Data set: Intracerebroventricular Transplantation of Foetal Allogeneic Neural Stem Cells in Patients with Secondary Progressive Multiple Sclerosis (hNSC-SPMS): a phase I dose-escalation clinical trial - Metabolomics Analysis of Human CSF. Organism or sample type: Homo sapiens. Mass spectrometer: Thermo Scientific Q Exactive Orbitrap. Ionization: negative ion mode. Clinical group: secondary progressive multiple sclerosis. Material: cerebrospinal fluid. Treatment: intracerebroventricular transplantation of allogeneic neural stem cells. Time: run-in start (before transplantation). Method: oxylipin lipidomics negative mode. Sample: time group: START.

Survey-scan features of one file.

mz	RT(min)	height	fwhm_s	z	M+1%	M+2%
755.133	5.57	4.5e4	2	1	55	45
163.061	5.57	4.0e4	2	-	-	-
759.115	5.57	3.7e4	2	1	75	-
641.107	5.57	3.4e4	2	1	56	38
627.056	5.57	3.2e4	2	-	-	-
653.088	5.57	2.9e4	2	-	-	-
748.147	5.57	2.4e4	3	1	70	57
740.122	5.57	2.1e4	2	-	-	-
741.120	5.57	2.0e4	1	1	68	-
657.047	5.58	6.4e4	2	1	55	27
116.920	5.58	3.5e4	3	-	-	-
775.184	5.58	2.8e4	3	-	-	-
776.185	5.58	2.8e4	2	1	64	-
747.118	5.58	2.3e4	1	1	59	-
770.132	5.58	2.2e4	2	-	-	-
157.050	5.58	2.2e4	12	-	-	-
376.042	5.58	1.9e4	3	-	-	-
463.234	5.58	6.4e4	16	-	-	-
493.069	5.59	2.3e5	3	1	40	23
537.114	5.59	1.6e5	2	1	52	29
375.025	5.59	1.5e5	4	1	27	20
139.006	5.59	8.5e4	6	-	-	-
429.195	5.59	7.9e4	2	1	29	-
667.533	5.59	6.6e4	2	1	39	-
474.192	5.59	5.2e4	2	-	-	-
213.149	5.59	4.8e4	18	-	-	-
242.176	5.59	3.5e4	3	-	-	-
659.547	5.59	3.4e4	2	-	-	-
418.959	5.59	3.2e4	3	-	-	-
575.088	5.59	3.1e4	2	-	-	-
519.103	5.59	3.1e4	2	-	-	-
397.236	5.59	3.0e4	2	-	-	-
627.147	5.59	2.8e4	2	-	-	-
472.161	5.59	2.8e4	2	-	-	-
475.289	5.59	2.7e4	2	-	-	-
538.186	5.59	2.7e4	2	-	-	-
469.161	5.59	2.5e4	2	-	-	-
215.092	5.59	2.1e4	3	-	-	-
199.097	5.59	2.0e4	7	-	-	-
285.207	5.59	1.9e4	3	-	-	-
269.212	5.60	9.2e4	11	-	-	-
407.265	5.60	9.1e4	2	1	21	-
509.010	5.60	7.1e4	3	-	-	-
421.030	5.60	5.1e4	2	-	-	-
302.985	5.60	4.7e4	3	-	-	-
185.118	5.60	4.1e4	18	-	-	-
157.086	5.60	4.0e4	18	-	-	-
504.151	5.60	3.7e4	2	-	-	-
187.097	5.60	3.6e4	17	-	-	-
131.070	5.60	2.9e4	17	-	-	-
145.049	5.60	4.8e4	3	-	-	-
471.199	5.60	2.0e4	2	-	-	-
112.984	5.61	2.7e5	5	-	-	-
474.286	5.61	1.3e5	3	-	-	-
312.172	5.61	7.5e4	24	-	-	-
303.233	5.61	5.6e4	1	-	-	-
281.249	5.61	5.1e4	3	-	-	-
283.264	5.62	2.7e5	4	-	-	-
566.163	5.62	1.6e5	4	-	-	-
191.019	5.62	7.7e4	22	-	-	-
120.942	5.62	6.8e4	3	-	-	-
301.023	5.62	2.6e5	3	-	-	-
281.016	5.62	1.9e5	2	-	-	-
460.845	5.62	1.4e5	4	-	-	-
375.059	5.62	8.8e4	3	-	-	-
301.006	5.62	8.2e4	3	-	-	-
340.203	5.62	7.8e4	5	-	-	-
241.217	5.62	7.0e4	4	-	-	-
529.104	5.63	2.0e5	3	-	-	-
208.976	5.63	1.1e5	3	-	-	-
633.057	5.63	2.3e5	2	-	-	-
431.123	5.63	1.9e5	3	-	-	-
461.394	5.63	1.5e5	3	-	-	-
538.132	5.63	1.5e5	2	-	-	-
120.825	5.63	1.4e5	3	-	-	-
115.405	5.63	1.3e5	3	-	-	-
560.148	5.63	1.1e5	3	-	-	-
226.987	5.63	1.1e5	2	-	-	-
643.085	5.63	1.0e5	2	-	-	-
432.123	5.63	9.3e4	3	-	-	-
389.876	5.63	8.9e4	2	-	-	-
653.089	5.63	8.0e4	3	-	-	-
120.960	5.63	6.0e4	3	-	-	-
549.131	5.64	2.3e5	3	1	52	-
537.133	5.64	1.9e5	4	-	-	-
339.002	5.64	1.7e5	3	-	-	-
639.128	5.64	1.6e5	3	1	53	-
579.180	5.64	8.2e4	3	-	-	-
546.131	5.64	7.5e4	3	-	-	-
449.045	5.65	1.4e5	4	-	-	-
491.090	5.65	9.5e4	2	-	-	-
505.942	5.66	2.5e5	5	-	-	-
195.014	5.66	4.5e4	4	-	-	-
725.087	5.67	2.8e5	2	1	55	75
509.011	5.67	1.6e5	2	-	-	-
367.264	5.67	1.4e5	1	-	-	-
707.077	5.68	1.9e5	2	1	71	106
167.019	5.68	1.5e5	4	-	-	-
734.095	5.68	6.4e4	2	-	-	-
656.906	5.68	6.3e4	2	-	-	-
269.212	5.68	3.2e4	5	-	-	-
300.043	5.69	2.8e5	2	-	-	-
164.821	5.69	2.7e5	2	-	-	-
312.506	5.69	2.7e5	2	-	-	-
136.047	5.69	1.8e5	2	-	-	-
581.049	5.69	1.8e5	2	1	50	35
225.007	5.69	1.7e5	2	-	-	-
211.046	5.69	1.4e5	2	-	-	-
285.065	5.69	1.4e5	3	-	-	-
210.066	5.69	1.3e5	2	-	-	-
223.375	5.69	1.3e5	1	-	-	-
239.444	5.69	1.2e5	2	-	-	-
490.998	5.69	1.0e5	2	-	-	-
243.053	5.69	8.5e4	2	-	-	-
227.022	5.69	8.3e4	3	-	-	-
297.581	5.69	7.9e4	2	-	-	-
133.068	5.69	7.7e4	2	-	-	-
265.148	5.69	7.6e4	4	-	-	-
375.024	5.69	6.4e4	3	-	-	-
207.087	5.69	6.2e4	2	-	-	-
433.012	5.69	5.9e4	2	-	-	-
697.171	5.69	5.4e4	3	-	-	-
358.993	5.69	5.2e4	4	-	-	-
736.094	5.69	5.1e4	2	-	-	-
118.961	5.69	5.1e4	1	-	-	-
169.034	5.69	5.0e4	2	-	-	-
206.996	5.69	4.3e4	2	-	-	-
711.074	5.69	4.0e4	3	-	-	-
162.893	5.69	3.6e4	6	-	-	-
287.062	5.69	2.9e4	2	-	-	-
164.818	5.69	2.8e5	2	-	-	-
315.057	5.69	2.5e5	3	1	21	-
699.186	5.69	2.5e5	3	1	70	45
357.014	5.69	1.6e5	2	-	-	-
672.148	5.69	1.5e5	3	1	52	35
238.672	5.69	8.6e4	2	-	-	-
499.364	5.69	8.5e4	2	-	-	-
222.679	5.69	7.8e4	2	-	-	-
301.041	5.69	7.5e4	2	-	-	-
241.039	5.69	7.2e4	3	-	-	-
150.988	5.69	6.4e4	3	-	-	-
283.086	5.69	6.3e4	3	-	-	-
296.511	5.69	5.6e4	2	-	-	-
314.491	5.69	4.9e4	2	-	-	-
432.032	5.69	4.6e4	5	-	-	-
379.269	5.69	4.4e4	5	-	-	-
160.892	5.69	3.8e4	2	-	-	-
685.170	5.69	3.2e4	3	-	-	-
165.817	5.69	3.0e4	3	-	-	-
159.978	5.69	2.5e4	3	-	-	-
313.664	5.70	9.9e4	2	-	-	-
523.061	5.70	3.8e4	2	-	-	-
101.932	5.70	3.8e4	3	-	-	-
299.259	5.70	3.2e4	2	-	-	-
745.117	5.72	9.8e4	2	1	66	63
508.316	5.72	3.6e4	2	-	-	-
460.092	5.72	2.8e4	3	-	-	-
475.132	5.73	2.6e5	2	1	49	27
521.137	5.73	1.4e5	2	1	43	20
613.076	5.73	1.0e5	3	1	48	42
785.055	5.73	9.3e4	4	1	67	79
749.078	5.73	3.0e4	3	-	-	-
795.148	5.74	1.4e5	2	1	75	90
449.312	5.74	2.1e4	3	-	-	-
659.027	5.75	2.0e5	3	1	54	41
669.121	5.75	1.1e5	2	1	60	-
641.014	5.75	3.9e4	5	-	-	-
313.238	5.75	2.8e4	1	-	-	-
597.080	5.76	1.1e5	2	1	47	31
697.148	5.76	1.6e5	3	1	72	65
589.070	5.76	1.0e5	2	-	-	-
710.166	5.76	7.9e4	4	1	67	56
725.176	5.76	3.6e4	2	-	-	-
739.192	5.76	3.2e4	3	-	-	-
687.113	5.76	3.1e4	1	-	-	-
122.060	5.76	2.1e4	3	-	-	-
701.166	5.77	2.4e5	3	1	49	29
423.009	5.77	1.5e5	2	1	26	20
522.323	5.77	1.4e5	2	-	-	-
347.011	5.77	1.4e5	2	1	19	-
695.166	5.77	1.2e5	3	-	-	-
519.836	5.77	1.2e5	2	-	-	-
304.964	5.77	1.0e5	2	-	-	-
771.116	5.77	1.0e5	2	1	69	56
465.056	5.77	9.7e4	3	1	33	25
539.093	5.77	9.5e4	3	1	43	30
681.151	5.77	6.2e4	3	1	70	52
477.344	5.77	5.6e4	2	-	-	-
715.182	5.77	5.1e4	3	1	69	-
686.115	5.77	4.0e4	2	-	-	-
704.142	5.77	3.8e4	2	-	-	-
274.972	5.77	3.6e4	2	-	-	-
453.037	5.77	3.2e4	3	-	-	-
393.017	5.77	3.2e4	2	-	-	-
165.262	5.78	1.3e5	3	-	-	-
571.112	5.78	8.5e4	2	1	44	57
463.096	5.78	6.9e4	2	-	-	-
421.047	5.78	4.6e4	3	-	-	-
389.058	5.78	4.6e4	3	-	-	-
301.006	5.78	4.1e4	2	-	-	-
680.155	5.78	3.5e4	2	-	-	-
414.997	5.78	3.5e4	2	-	-	-
449.079	5.78	2.0e5	2	1	23	-
240.064	5.78	1.8e5	3	-	-	-
164.820	5.78	1.1e5	3	-	-	-
211.046	5.78	6.1e4	2	-	-	-
343.053	5.78	5.4e4	1	-	-	-
169.034	5.78	5.1e4	2	-	-	-
115.014	5.78	3.0e4	8	-	-	-
224.031	5.79	2.6e5	2	-	-	-
696.147	5.79	2.0e5	4	-	-	-
210.066	5.79	9.7e4	5	-	-	-
746.169	5.79	9.1e4	2	1	50	53
317.072	5.79	8.3e4	2	-	-	-
167.019	5.79	8.0e4	4	-	-	-
420.051	5.79	8.0e4	3	-	-	-
703.143	5.79	6.7e4	2	-	-	-
150.988	5.79	5.8e4	3	-	-	-
323.220	5.79	4.3e4	2	-	-	-
316.075	5.79	2.0e5	4	-	-	-
491.998	5.79	7.9e4	4	-	-	-
755.133	5.79	6.4e4	2	-	-	-
433.103	5.79	6.3e4	2	-	-	-
492.995	5.79	6.0e4	4	-	-	-
640.128	5.79	4.4e4	3	-	-	-
643.013	5.79	2.5e4	4	-	-	-
134.060	5.79	2.2e4	4	-	-	-
734.096	5.80	2.7e5	2	1	49	45
756.115	5.80	1.5e5	2	-	-	-
757.116	5.80	1.4e5	2	1	49	30
741.118	5.80	5.2e4	1	-	-	-
599.060	5.80	5.2e4	2	1	60	-
754.192	5.80	4.0e4	2	-	-	-
159.040	5.80	3.6e4	7	-	-	-
770.132	5.80	4.8e4	2	-	-	-
256.130	5.80	2.5e4	5	-	-	-
255.233	5.81	2.6e5	2	1	15	-
165.260	5.81	1.4e5	2	-	-	-
447.064	5.81	1.3e5	3	1	40	-
357.014	5.81	1.2e5	3	-	-	-
164.818	5.81	1.0e5	3	-	-	-
403.306	5.81	5.7e4	2	-	-	-
613.542	5.81	3.6e4	1	-	-	-
645.103	5.81	2.0e4	4	-	-	-
283.264	5.81	5.8e4	3	-	-	-
281.249	5.81	4.0e4	2	-	-	-
134.024	5.81	2.3e4	5	-	-	-
667.142	5.82	1.8e5	2	1	60	-
685.152	5.82	1.7e5	2	1	64	52
723.125	5.82	8.0e4	2	1	60	-
222.679	5.82	5.5e4	4	-	-	-
238.673	5.82	4.9e4	3	-	-	-
565.109	5.82	2.9e4	4	-	-	-
595.495	5.82	2.6e4	1	-	-	-
721.127	5.83	7.3e4	2	-	-	-
722.128	5.83	5.5e4	2	-	-	-
731.121	5.83	5.1e4	2	-	-	-
793.169	5.83	2.5e5	2	1	67	85
579.070	5.83	2.4e5	3	1	55	30
797.127	5.83	2.4e5	2	1	76	84
625.149	5.83	2.4e5	2	1	58	37
715.126	5.83	2.0e5	2	1	55	-
761.151	5.83	1.8e5	2	1	66	51
582.049	5.83	1.7e5	4	-	-	-
490.997	5.83	1.7e5	4	-	-	-
583.047	5.83	1.2e5	4	1	39	-
655.067	5.83	1.1e5	2	1	62	54
283.086	5.83	6.5e4	4	-	-	-
581.105	5.83	5.7e4	2	-	-	-
565.016	5.83	4.6e4	7	-	-	-
206.996	5.83	4.4e4	4	-	-	-
463.059	5.83	3.7e4	3	-	-	-
379.269	5.83	2.8e4	3	-	-	-
129.031	5.83	2.2e4	3	-	-	-
222.683	5.84	3.8e4	2	-	-	-
653.087	5.86	2.7e5	5	-	-	-
657.159	5.86	1.8e5	24	1	42	-
641.015	5.86	2.8e4	1	-	-	-
226.108	5.86	2.1e4	4	-	-	-
656.088	5.87	4.9e4	5	-	-	-
713.054	5.87	4.7e4	3	1	55	-
151.061	5.87	3.0e4	36	-	-	-
211.145	5.87	2.2e4	3	-	-	-
160.014	5.87	2.1e4	3	-	-	-
142.069	5.87	1.9e4	3	-	-	-
779.116	5.88	1.3e5	3	1	70	87
194.082	5.88	2.1e4	4	-	-	-
283.264	5.88	1.1e5	2	-	-	-
171.030	5.88	4.1e4	6	-	-	-
171.055	5.88	2.4e4	4	-	-	-
773.206	5.89	4.2e4	4	1	69	-
369.301	5.89	3.6e4	2	-	-	-
128.024	5.89	2.5e4	4	-	-	-
752.195	5.90	7.3e4	3	1	67	60
767.208	5.90	4.3e4	3	-	-	-
766.209	5.90	3.8e4	3	-	-	-
129.032	5.90	3.3e4	4	-	-	-
654.087	5.90	1.6e5	5	-	-	-
563.130	5.90	7.3e4	3	1	54	29
722.148	5.90	6.2e4	4	-	-	-
579.162	5.90	3.7e4	2	-	-	-
659.158	5.90	3.2e4	17	-	-	-
567.089	5.91	2.8e5	3	1	45	29
719.150	5.91	1.5e5	4	1	72	-
655.087	5.91	1.3e5	5	-	-	-
769.187	5.91	3.4e4	3	1	77	-
713.148	5.91	2.8e4	3	-	-	-
227.103	5.91	2.2e4	2	-	-	-
168.040	5.91	2.0e4	3	-	-	-
667.142	5.91	1.2e5	3	1	61	41
417.072	5.91	2.5e4	2	-	-	-
728.110	5.92	5.2e4	2	-	-	-
721.147	5.92	1.2e5	4	-	-	-
723.146	5.92	4.5e4	4	-	-	-
727.109	5.92	4.4e4	4	-	-	-
159.040	5.92	3.5e4	15	-	-	-
126.018	5.92	2.4e4	33	-	-	-
141.030	5.92	2.2e4	8	-	-	-
449.312	5.94	3.1e4	3	-	-	-
239.093	5.94	2.3e4	3	-	-	-
244.120	5.94	2.3e4	3	-	-	-
257.104	5.94	2.1e4	5	-	-	-
374.045	5.94	1.9e4	4	-	-	-
108.055	5.95	2.2e4	3	-	-	-
767.532	5.96	3.8e4	2	-	-	-
251.140	5.96	2.1e4	3	-	-	-
563.469	5.96	4.2e4	2	-	-	-
117.008	5.96	2.0e4	12	-	-	-
491.359	5.98	5.6e4	5	-	-	-
218.129	5.98	2.1e4	5	-	-	-
297.153	5.98	1.9e4	3	-	-	-
781.548	5.98	4.9e4	2	-	-	-
113.023	5.98	2.3e4	3	-	-	-
174.041	5.98	2.1e4	9	-	-	-
114.074	5.98	2.1e4	3	-	-	-
795.564	5.99	4.8e4	3	1	52	-
473.400	5.99	4.0e4	2	-	-	-
769.548	5.99	3.7e4	2	-	-	-
120.027	5.99	2.5e4	3	-	-	-
177.085	5.99	2.4e4	4	-	-	-
294.146	5.99	3.1e4	10	-	-	-
272.151	5.99	2.8e4	19	-	-	-
143.081	5.99	2.2e4	4	-	-	-
248.104	5.99	2.1e4	4	-	-	-
219.077	6.00	2.2e4	2	-	-	-
213.124	6.00	1.9e4	3	-	-	-
159.019	6.01	2.4e4	43	-	-	-
497.093	6.02	3.1e4	28	-	-	-
214.062	6.02	2.1e4	6	-	-	-
175.070	6.02	1.9e4	3	-	-	-
160.062	6.03	2.2e4	4	-	-	-
198.041	6.03	2.1e4	11	-	-	-
223.376	6.03	2.7e4	2	-	-	-
165.261	6.03	2.4e4	2	-	-	-
120.008	6.04	1.9e4	7	-	-	-
200.093	6.05	2.3e4	7	-	-	-
187.051	6.05	2.6e4	9	-	-	-
141.030	6.05	2.3e4	10	-	-	-
226.073	6.05	2.3e4	4	-	-	-
182.072	6.06	2.3e4	8	-	-	-
196.051	6.06	2.1e4	4	-	-	-
154.028	6.07	2.4e4	10	-	-	-
211.073	6.07	2.4e4	3	-	-	-
189.041	6.07	2.3e4	9	-	-	-
235.145	6.07	2.1e4	4	-	-	-
233.129	6.07	2.1e4	2	-	-	-
257.104	6.07	2.5e4	4	-	-	-
194.047	6.07	2.4e4	6	-	-	-
114.018	6.07	2.0e4	3	-	-	-
254.105	6.09	2.5e4	8	-	-	-
184.087	6.09	2.5e4	6	-	-	-
214.062	6.09	2.1e4	4	-	-	-
228.078	6.10	2.1e4	14	-	-	-
160.070	6.10	2.1e4	3	-	-	-
297.153	6.10	2.1e4	2	-	-	-
223.376	6.10	2.7e4	2	-	-	-
165.261	6.10	2.4e4	2	-	-	-
618.478	6.11	5.2e4	5	1	48	-
223.120	6.11	3.3e4	62	-	-	-
112.075	6.11	2.9e4	25	-	-	-
170.118	6.11	2.8e4	21	-	-	-
213.124	6.11	2.3e4	5	-	-	-
100.932	6.11	2.3e4	6	-	-	-
198.042	6.12	2.3e4	13	-	-	-
196.072	6.12	2.2e4	12	-	-	-
212.104	6.12	2.4e4	6	-	-	-
136.076	6.12	2.2e4	6	-	-	-
231.114	6.12	2.1e4	8	-	-	-
224.129	6.13	2.8e4	27	-	-	-
253.119	6.13	2.7e4	16	-	-	-
187.051	6.13	2.2e4	3	-	-	-
225.088	6.13	2.1e4	7	-	-	-
222.078	6.14	2.0e4	13	-	-	-
248.104	6.15	2.5e4	7	-	-	-
122.011	6.15	2.3e4	17	-	-	-
224.093	6.15	2.0e4	2	-	-	-
114.074	6.16	2.3e4	23	-	-	-
511.116	6.16	2.2e4	6	-	-	-
157.086	6.16	2.1e4	4	-	-	-
176.071	6.17	2.5e4	41	-	-	-
